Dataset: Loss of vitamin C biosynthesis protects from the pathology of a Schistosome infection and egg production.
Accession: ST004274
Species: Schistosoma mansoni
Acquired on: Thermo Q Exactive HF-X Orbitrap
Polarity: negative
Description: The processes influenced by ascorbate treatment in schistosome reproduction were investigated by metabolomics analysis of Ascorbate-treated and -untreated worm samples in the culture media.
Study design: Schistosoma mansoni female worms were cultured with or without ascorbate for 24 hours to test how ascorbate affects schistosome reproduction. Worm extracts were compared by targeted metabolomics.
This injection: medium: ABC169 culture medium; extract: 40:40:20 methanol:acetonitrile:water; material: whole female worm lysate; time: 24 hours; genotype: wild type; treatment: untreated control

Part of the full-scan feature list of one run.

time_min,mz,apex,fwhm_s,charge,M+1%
5.79,246.110,3.9e5,11,-,-
5.81,179.056,2.3e6,11,-,-
5.81,170.997,1.9e6,8,-,-
5.81,126.020,6.6e5,12,-,-
5.81,136.863,2.5e5,7,-,-
5.81,371.035,2.3e5,8,-,-
5.81,228.088,1.6e5,17,-,-
5.81,213.186,1.6e5,12,-,-
5.83,293.014,2.4e6,8,1,6
5.83,144.030,1.1e6,10,-,-
5.83,355.062,1.0e6,8,-,-
5.83,300.009,5.9e5,3,-,-
5.83,292.018,5.5e5,7,-,-
5.83,316.071,4.0e5,17,-,-
5.83,141.067,3.2e5,15,-,-
5.83,247.014,3.0e5,5,-,-
5.83,94.964,2.3e5,9,-,-
5.84,134.895,1.6e6,12,-,-
5.84,189.044,1.4e6,11,-,-
5.84,185.057,1.2e6,14,-,-
5.84,96.977,8.7e5,7,-,-
5.84,242.078,8.2e5,8,-,-
5.84,215.033,7.5e5,10,-,-
5.84,279.099,6.4e5,11,-,-
5.84,136.892,5.1e5,14,-,-
5.84,306.077,4.7e5,15,-,-
5.84,164.012,4.5e5,16,-,-
5.84,340.998,4.4e5,6,-,-
5.84,339.000,4.0e5,6,-,-
5.84,239.059,3.7e5,12,-,-
5.84,120.897,3.1e5,9,-,-
5.84,283.030,3.1e5,5,-,-
5.84,216.099,3.1e5,8,-,-
5.84,94.998,2.7e5,11,-,-
5.84,188.068,2.7e5,8,-,-
5.84,148.895,2.6e5,9,-,-
5.84,173.082,2.4e5,7,-,-
5.84,135.895,2.2e5,8,-,-
5.84,224.093,2.0e5,8,-,-
5.84,142.917,2.0e5,5,-,-
5.84,260.089,1.9e5,7,-,-
5.84,228.099,1.8e5,10,-,-
5.84,219.099,1.7e5,8,-,-
5.84,122.976,1.6e5,14,-,-
5.84,171.831,1.6e5,9,-,-
5.84,356.146,1.6e5,11,-,-
5.84,199.098,1.3e5,12,-,-
5.84,225.099,1.2e5,7,-,-
5.84,173.045,1.1e5,11,-,-
5.84,255.110,1.1e5,11,-,-
5.86,245.114,2.5e6,15,1,10
5.86,232.094,2.1e6,9,1,9
5.86,229.083,2.0e6,15,1,12
5.86,152.886,1.8e6,6,-,-
5.86,227.104,7.2e5,10,-,-
5.86,118.900,7.2e5,8,-,-
5.86,332.146,7.0e5,12,1,12
5.86,151.890,6.3e5,8,-,-
5.86,376.118,4.4e5,14,-,-
5.86,302.136,3.1e5,12,-,-
5.86,278.055,3.1e5,10,-,-
5.86,254.939,2.7e5,9,-,-
5.86,325.184,2.7e5,24,-,-
5.86,153.887,2.6e5,7,-,-
5.86,282.208,2.5e5,19,-,-
5.86,158.871,2.5e5,9,-,-
5.86,173.057,2.4e5,10,-,-
5.86,199.038,2.3e5,6,-,-
5.86,481.161,2.2e5,9,-,-
5.86,308.187,2.1e5,17,-,-
5.86,191.020,2.0e5,33,-,-
5.86,127.897,1.9e5,11,-,-
5.86,184.020,1.8e5,10,-,-
5.86,413.168,1.7e5,16,-,-
5.86,453.199,1.6e5,15,-,-
5.86,339.050,1.5e5,8,-,-
5.86,242.115,1.5e5,10,-,-
5.86,284.125,1.5e5,17,-,-
5.86,281.091,1.4e5,16,-,-
5.86,359.076,1.3e5,5,-,-
5.86,217.108,1.2e5,5,-,-
5.86,154.936,1.1e5,10,-,-
5.86,299.043,1.0e5,10,-,-
5.86,165.075,1.0e5,7,-,-
5.86,320.173,1.0e5,8,-,-
5.86,115.921,9.9e4,6,-,-
5.88,243.062,1.8e6,10,1,9
5.88,311.024,1.1e6,18,1,8
5.88,196.065,9.1e5,20,-,-
5.88,198.954,8.6e5,9,-,-
5.88,241.094,8.4e5,12,-,-
5.88,150.042,7.3e5,8,-,-
5.88,217.030,2.6e5,9,-,-
5.88,152.048,2.4e5,9,-,-
5.88,197.958,2.4e5,7,-,-
5.88,316.151,2.2e5,12,-,-
5.88,156.043,2.1e5,15,-,-
5.88,238.007,2.0e5,9,-,-
5.88,174.934,1.9e5,9,-,-
5.88,312.908,1.9e5,10,-,-
5.88,187.061,1.8e5,14,-,-
5.88,283.069,1.8e5,11,-,-
5.88,113.036,1.8e5,8,-,-
5.88,275.071,1.7e5,9,-,-
5.88,342.167,1.5e5,12,-,-
5.88,280.052,1.5e5,8,-,-
5.88,187.003,1.3e5,20,-,-
5.88,251.945,1.3e5,9,-,-
5.88,120.035,1.3e5,12,-,-
5.88,160.868,1.0e5,11,-,-
5.90,171.066,3.0e6,10,1,10
5.90,127.076,8.1e5,10,-,-
5.90,239.004,7.8e5,8,-,-
5.90,202.083,6.3e5,11,-,-
5.90,252.942,5.2e5,10,-,-
5.90,169.098,3.8e5,18,-,-
5.90,152.939,2.6e5,12,-,-
5.90,279.068,2.4e5,6,-,-
5.90,360.072,2.4e5,12,-,-
5.90,154.062,2.3e5,17,-,-
5.90,221.082,1.8e5,25,-,-
5.90,373.173,1.7e5,11,-,-
5.90,573.115,1.4e5,18,-,-
5.90,226.083,1.3e5,16,-,-
5.90,223.074,1.3e5,9,-,-
5.90,185.093,1.2e5,9,-,-
5.90,159.030,1.2e5,19,-,-
5.92,187.098,2.3e6,12,1,9
5.92,246.057,1.7e6,20,1,9
5.92,161.057,9.6e5,15,-,-
5.92,174.964,7.7e5,11,-,-
5.92,277.071,7.2e5,9,-,-
5.92,135.945,6.9e5,24,-,-
5.92,131.046,5.8e5,12,-,-
5.92,438.134,3.2e5,11,-,-
5.92,176.961,3.0e5,11,-,-
5.92,137.940,2.6e5,26,-,-
5.92,112.896,2.1e5,17,-,-
5.92,146.025,1.8e5,11,-,-
5.92,173.968,1.7e5,8,-,-
5.92,72.943,1.7e5,12,-,-
5.92,234.981,1.6e5,27,-,-
5.92,199.073,1.4e5,10,-,-
5.92,143.046,1.2e5,16,-,-
5.92,189.077,1.1e5,9,-,-
5.92,127.051,1.0e5,15,-,-
5.94,152.872,4.9e5,19,-,-
5.94,98.025,3.6e5,59,-,-
5.94,171.832,2.1e5,14,-,-
5.94,136.863,2.1e5,16,-,-
5.94,215.056,1.5e5,27,-,-
5.94,200.068,1.4e5,26,-,-
5.94,215.140,1.1e5,12,-,-
5.96,110.899,1.1e6,18,-,-
5.96,125.900,3.7e5,40,-,-
5.96,160.061,1.9e5,26,-,-
5.96,125.097,1.7e5,12,-,-
5.96,238.108,1.7e5,35,-,-
5.96,215.093,1.5e5,18,-,-
5.96,306.013,9.8e4,15,-,-
5.98,108.902,1.7e6,17,-,-
5.98,150.033,3.7e5,12,-,-
5.98,290.088,2.7e5,16,-,-
5.98,125.001,2.0e5,14,-,-
5.98,284.775,1.7e5,12,-,-
5.98,300.749,1.4e5,8,-,-
5.98,354.131,1.1e5,11,-,-
5.98,282.778,1.1e5,8,-,-
6.00,241.064,3.7e5,10,-,-
6.00,211.084,1.8e5,15,-,-
6.01,239.066,1.1e6,12,-,-
6.01,114.053,4.0e5,16,-,-
6.01,224.166,3.7e5,32,-,-
6.01,164.039,3.3e5,23,-,-
6.01,122.025,2.5e5,22,-,-
6.01,146.082,2.1e5,17,-,-
6.01,223.028,1.3e5,19,-,-
6.01,158.082,1.0e5,19,-,-
6.03,167.021,1.2e6,22,-,-
6.03,191.056,8.0e5,16,-,-
6.03,94.990,5.0e5,17,-,-
6.03,112.999,3.9e5,28,-,-
6.03,309.171,3.9e5,33,-,-
6.03,387.079,3.4e5,10,-,-
6.03,165.040,2.3e5,16,-,-
6.03,293.176,2.2e5,32,-,-
6.03,137.072,2.0e5,10,-,-
6.03,447.090,1.4e5,20,-,-
6.03,164.035,1.2e5,35,-,-
6.03,156.030,1.2e5,17,-,-
6.03,240.161,1.2e5,14,-,-
6.05,351.102,8.4e5,10,1,18
6.05,145.050,2.0e5,37,-,-
6.05,283.192,1.7e5,35,-,-
6.05,389.076,1.6e5,7,-,-
6.05,241.145,1.3e5,9,-,-
6.05,364.155,1.2e5,15,-,-
6.05,185.022,1.0e5,8,-,-
6.05,286.772,1.0e5,10,-,-
6.07,88.004,4.5e5,62,-,-
6.07,137.036,1.6e5,18,-,-
6.07,160.842,1.6e5,15,-,-
6.07,441.188,1.5e5,15,-,-
6.07,126.031,1.5e5,32,-,-
6.07,158.061,1.5e5,36,-,-
6.07,133.014,1.4e5,17,-,-
6.07,118.992,1.4e5,17,-,-
6.07,268.801,1.3e5,9,-,-
6.07,117.034,1.0e5,10,-,-
6.09,402.117,1.5e6,22,1,19
6.09,273.125,5.1e5,10,-,-
6.09,171.832,3.6e5,7,-,-
6.09,154.869,2.8e5,19,-,-
6.09,212.075,2.6e5,26,-,-
6.09,96.971,1.6e5,7,-,-
6.09,211.134,1.1e5,12,-,-
6.09,123.056,1.1e5,11,-,-
6.11,130.957,1.5e6,8,-,-
6.11,208.935,1.3e6,27,-,-
6.11,132.868,1.1e6,24,-,-
6.11,167.837,9.9e5,22,-,-
6.11,169.834,8.1e5,22,-,-
6.11,210.932,7.1e5,14,-,-
6.11,134.865,6.1e5,6,-,-
6.11,132.954,5.0e5,16,-,-
6.11,134.047,4.6e5,145,-,-
6.11,134.866,3.6e5,23,-,-
6.11,292.072,3.5e5,20,-,-
6.11,116.972,2.8e5,23,-,-
6.11,136.863,2.6e5,5,-,-
6.11,258.075,2.4e5,18,-,-
6.11,176.826,2.3e5,8,-,-
6.11,311.169,2.3e5,26,-,-
6.11,218.103,2.3e5,23,-,-
6.11,157.062,2.1e5,23,-,-
6.11,209.934,1.9e5,24,-,-
6.11,417.180,1.8e5,30,-,-
6.11,215.129,1.8e5,16,-,-
6.11,462.129,1.6e5,10,-,-
6.13,280.083,7.9e5,9,-,-
6.13,187.038,6.3e5,18,-,-
6.13,115.053,5.0e5,8,-,-
6.13,327.181,4.6e5,23,-,-
6.13,184.061,3.2e5,27,-,-
6.13,122.024,2.2e5,14,-,-
6.13,111.009,2.1e5,25,-,-
6.13,195.811,1.9e5,15,-,-
6.13,128.072,1.8e5,14,-,-
6.13,332.916,1.8e5,27,-,-
6.13,141.924,1.6e5,17,-,-
6.13,279.233,1.4e5,19,-,-
6.13,156.067,1.3e5,16,-,-
6.13,251.059,1.3e5,7,-,-
6.15,73.029,6.3e5,41,-,-
6.15,199.170,3.3e5,64,-,-
6.15,162.982,3.2e5,97,-,-
6.15,85.004,2.5e5,24,-,-
6.17,101.061,2.2e6,20,-,-
6.17,114.063,4.3e5,8,-,-
6.17,330.919,2.8e5,15,-,-
6.17,116.069,2.6e5,19,-,-
6.17,191.067,2.4e5,20,-,-
6.17,227.079,1.8e5,12,-,-
6.17,415.183,1.8e5,25,-,-
6.17,227.165,1.2e5,7,-,-
6.19,114.078,3.2e6,6,1,6
6.19,114.033,2.1e6,6,1,6
6.19,166.054,9.5e5,47,-,-
6.19,114.049,5.7e5,6,-,-
6.19,116.048,5.1e5,15,-,-
6.19,184.984,3.8e5,74,-,-
6.19,76.970,1.5e5,24,-,-
6.19,218.986,1.5e5,22,-,-
6.19,241.181,1.1e5,15,-,-
6.19,77.829,1.0e5,28,-,-
6.20,255.075,3.8e5,19,-,-
6.20,114.936,3.1e5,37,-,-
6.20,255.035,3.0e5,17,-,-
6.20,355.006,2.1e5,32,-,-
6.20,117.069,1.8e5,12,-,-
6.20,113.061,1.5e5,14,-,-
6.20,112.004,1.2e5,15,-,-
6.20,100.004,1.1e5,11,-,-
6.22,270.102,7.8e5,32,1,12
6.22,116.095,6.2e5,14,-,-
6.22,286.189,2.7e5,17,-,-
6.22,258.921,2.6e5,19,-,-
6.22,179.014,2.1e5,22,-,-
6.22,185.082,1.8e5,30,-,-
6.22,154.049,1.7e5,18,-,-
6.22,263.055,1.6e5,14,-,-
6.22,225.088,1.3e5,24,-,-
6.24,112.040,4.5e5,28,-,-
6.24,353.009,2.8e5,15,-,-
6.24,368.983,2.0e5,29,-,-
6.24,173.093,1.5e5,11,-,-
6.24,113.736,1.1e5,7,-,-
6.24,406.902,1.1e5,17,-,-
6.26,282.084,7.8e5,12,-,-
6.26,225.405,3.8e5,17,-,-
6.26,140.072,3.4e5,37,-,-
6.26,604.239,2.4e5,15,-,-
6.26,144.992,2.0e5,11,-,-
6.26,115.068,1.6e5,11,-,-
6.26,130.089,1.5e5,19,-,-
6.26,251.101,1.5e5,8,-,-
6.26,113.057,1.4e5,12,-,-
6.26,127.040,1.3e5,25,-,-
6.26,631.060,1.0e5,11,-,-
6.28,142.051,8.4e5,28,-,-
6.28,87.045,6.5e5,40,-,-
6.28,210.044,5.3e5,10,-,-
6.28,151.061,4.5e5,16,-,-
6.28,164.012,3.5e5,6,-,-
6.28,157.051,2.4e5,18,-,-
6.28,185.155,2.0e5,36,-,-
6.28,257.072,1.7e5,10,-,-
6.28,253.217,1.7e5,43,-,-
6.28,411.057,1.6e5,23,-,-
6.28,198.075,1.5e5,15,-,-
6.28,404.133,1.4e5,18,-,-
6.28,318.061,1.4e5,15,-,-
6.28,77.874,1.3e5,19,-,-
6.30,217.083,1.9e6,10,1,8
6.30,115.053,9.3e5,14,-,-
6.30,126.017,5.4e5,46,-,-
6.30,176.826,3.1e5,15,-,-
6.30,317.147,1.5e5,9,-,-
6.30,117.056,1.3e5,32,-,-
6.30,162.020,1.0e5,11,-,-
6.32,217.030,2.2e6,6,-,-
6.32,196.059,9.4e5,12,-,-
6.32,448.179,3.6e5,16,-,-
6.32,212.033,3.5e5,17,-,-
6.32,249.920,3.0e5,9,-,-
6.32,172.015,2.3e5,15,-,-
6.32,207.051,1.9e5,28,-,-
6.32,494.194,1.9e5,16,-,-
6.32,176.056,1.1e5,14,-,-
6.34,313.021,4.7e5,22,-,-
6.34,322.069,4.1e5,18,-,-
6.34,122.025,2.2e5,10,-,-
6.34,109.041,2.0e5,36,-,-
6.34,247.923,1.9e5,15,-,-
6.34,255.239,1.8e5,24,-,-
6.34,248.973,1.7e5,78,-,-
6.34,72.009,1.4e5,16,-,-
6.34,405.119,1.4e5,28,-,-
6.34,77.885,1.3e5,42,-,-
6.36,237.024,8.2e5,10,-,-
6.36,258.182,3.5e5,15,-,-
6.36,298.050,2.0e5,16,-,-
6.36,282.034,1.6e5,11,-,-
6.36,119.011,1.5e5,14,-,-
6.36,237.067,1.4e5,9,-,-
6.36,237.112,1.4e5,12,-,-
6.36,165.075,1.1e5,12,-,-
6.37,114.078,2.0e6,9,-,-
6.37,237.158,9.8e5,8,-,-
6.37,237.084,7.0e5,8,-,-
6.37,239.095,6.5e5,17,-,-
6.37,514.149,3.7e5,12,-,-
6.37,94.030,1.9e5,33,-,-
6.37,157.062,1.5e5,20,-,-
6.37,218.986,1.3e5,44,-,-
6.37,126.056,1.2e5,11,-,-
6.39,238.089,5.6e5,15,-,-
6.39,555.130,2.9e5,12,-,-
6.39,773.226,2.5e5,12,-,-
6.39,319.006,1.5e5,16,-,-
6.39,159.077,1.2e5,10,-,-
6.39,94.991,1.1e5,35,-,-
6.41,475.190,1.5e6,10,1,16
6.41,114.034,1.3e6,8,-,-
6.41,123.902,1.1e6,93,-,-
6.41,259.073,5.5e5,16,-,-
6.41,425.141,3.9e5,10,-,-
6.41,197.808,3.7e5,7,-,-
6.41,160.842,3.5e5,11,-,-
6.41,458.181,3.3e5,11,-,-
6.41,162.839,3.1e5,9,-,-
6.41,195.811,2.7e5,7,-,-
6.41,225.406,2.7e5,11,-,-
6.41,217.036,1.7e5,10,-,-
6.41,116.049,1.5e5,11,-,-
6.41,557.127,1.3e5,7,-,-
6.43,513.145,1.8e6,12,-,-
6.43,79.958,4.9e5,19,-,-
6.43,283.030,4.9e5,25,-,-
6.43,308.099,3.4e5,9,-,-
6.43,185.994,9.8e4,11,-,-
6.45,367.105,2.4e6,10,1,17
6.45,417.155,1.1e6,12,1,19
6.45,172.832,8.9e5,16,-,-
6.45,238.091,5.5e5,12,-,-
6.45,757.252,2.9e5,11,-,-
6.45,335.068,2.5e5,11,-,-
6.45,515.142,2.3e5,12,-,-
6.45,265.094,1.7e5,8,-,-
6.45,147.030,1.4e5,8,-,-
